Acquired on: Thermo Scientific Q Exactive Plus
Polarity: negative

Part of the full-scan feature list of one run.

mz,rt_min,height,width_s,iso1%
535.200,12.53,2.6e5,2,28
535.328,12.53,1.1e5,8,39
398.183,12.53,1.0e5,4,-
525.244,12.53,7.7e4,3,-
511.309,12.54,1.3e5,10,28
309.171,12.54,1.1e5,3,-
495.279,12.55,1.9e5,7,27
315.254,12.55,1.8e5,4,-
479.248,12.55,1.6e5,4,26
421.090,12.55,1.2e5,3,-
333.207,12.55,8.3e4,4,-
101.981,12.56,4.1e5,9,-
399.323,12.56,3.9e5,3,24
583.256,12.56,1.9e5,3,39
258.916,12.56,1.1e5,10,-
168.987,12.56,1.1e5,9,-
811.420,12.56,9.7e4,4,46
465.322,12.58,1.1e6,3,31
447.084,12.58,1.6e5,4,-
207.919,12.58,7.7e4,9,-
443.089,12.59,5.7e5,6,15
507.101,12.59,3.8e5,3,19
425.118,12.59,3.8e5,2,-
499.310,12.59,3.6e5,4,30
391.286,12.59,2.6e5,3,25
511.096,12.59,1.9e5,3,-
415.318,12.59,1.7e5,2,-
459.274,12.59,1.7e5,4,-
551.305,12.59,1.3e5,8,37
570.096,12.59,1.3e5,3,-
528.105,12.59,1.1e5,5,-
287.223,12.59,4.0e5,4,18
537.326,12.59,2.7e5,4,32
523.235,12.59,9.3e4,3,-
385.093,12.61,7.3e5,2,23
449.291,12.61,6.0e5,6,27
89.024,12.61,5.5e5,26,-
513.325,12.61,3.4e5,3,25
467.301,12.61,3.4e5,4,-
513.289,12.61,2.9e5,4,26
463.282,12.61,2.3e5,2,-
557.315,12.61,1.5e5,3,-
845.573,12.61,1.4e5,2,52
419.244,12.61,1.2e5,13,-
535.310,12.61,1.2e5,4,26
421.296,12.61,1.0e5,2,-
573.181,12.61,8.2e4,3,56
506.348,12.61,5.4e5,3,30
535.200,12.61,5.2e5,3,33
420.250,12.61,5.1e5,4,-
441.286,12.61,3.5e5,3,27
463.307,12.61,2.7e5,3,36
801.552,12.61,2.3e5,3,-
474.286,12.61,2.0e5,3,26
345.210,12.61,1.9e5,4,22
506.084,12.61,1.9e5,6,-
343.213,12.61,1.3e5,3,-
475.306,12.61,1.2e5,53,-
525.244,12.61,1.2e5,4,-
468.237,12.61,1.2e5,3,-
879.521,12.61,1.1e5,3,54
509.294,12.61,9.0e4,7,-
576.202,12.61,8.8e4,3,-
374.244,12.61,8.7e4,3,-
549.380,12.61,8.3e4,20,-
405.265,12.63,5.2e5,4,26
354.247,12.63,1.0e5,2,-
544.104,12.63,9.3e4,3,-
427.307,12.63,8.7e4,5,-
481.108,12.64,5.9e5,3,17
339.087,12.64,1.6e5,3,-
491.338,12.64,1.1e5,5,-
435.333,12.64,9.4e4,3,-
497.295,12.65,8.4e5,5,31
425.291,12.65,4.0e5,9,26
448.174,12.65,2.9e5,2,-
467.248,12.65,1.9e5,4,27
617.295,12.65,1.0e5,5,32
509.348,12.65,9.4e4,6,37
421.156,12.65,8.5e4,2,-
493.136,12.65,8.3e4,2,-
425.149,12.66,8.2e5,2,26
464.160,12.66,5.4e5,2,29
470.195,12.66,5.2e5,2,24
361.133,12.66,2.8e5,2,18
442.139,12.66,2.1e5,2,28
504.008,12.66,1.7e5,2,-
263.166,12.66,1.3e5,2,-
477.229,12.66,1.3e5,4,33
506.005,12.66,1.3e5,2,-
379.144,12.66,1.1e5,2,-
280.125,12.66,1.0e5,38,35
365.233,12.66,9.9e4,2,-
468.031,12.66,9.7e4,2,-
424.247,12.67,8.5e5,2,22
195.139,12.67,3.4e5,2,11
481.263,12.67,2.5e5,5,25
522.326,12.67,1.1e5,3,-
475.197,12.67,9.9e4,2,-
307.117,12.67,9.3e4,2,-
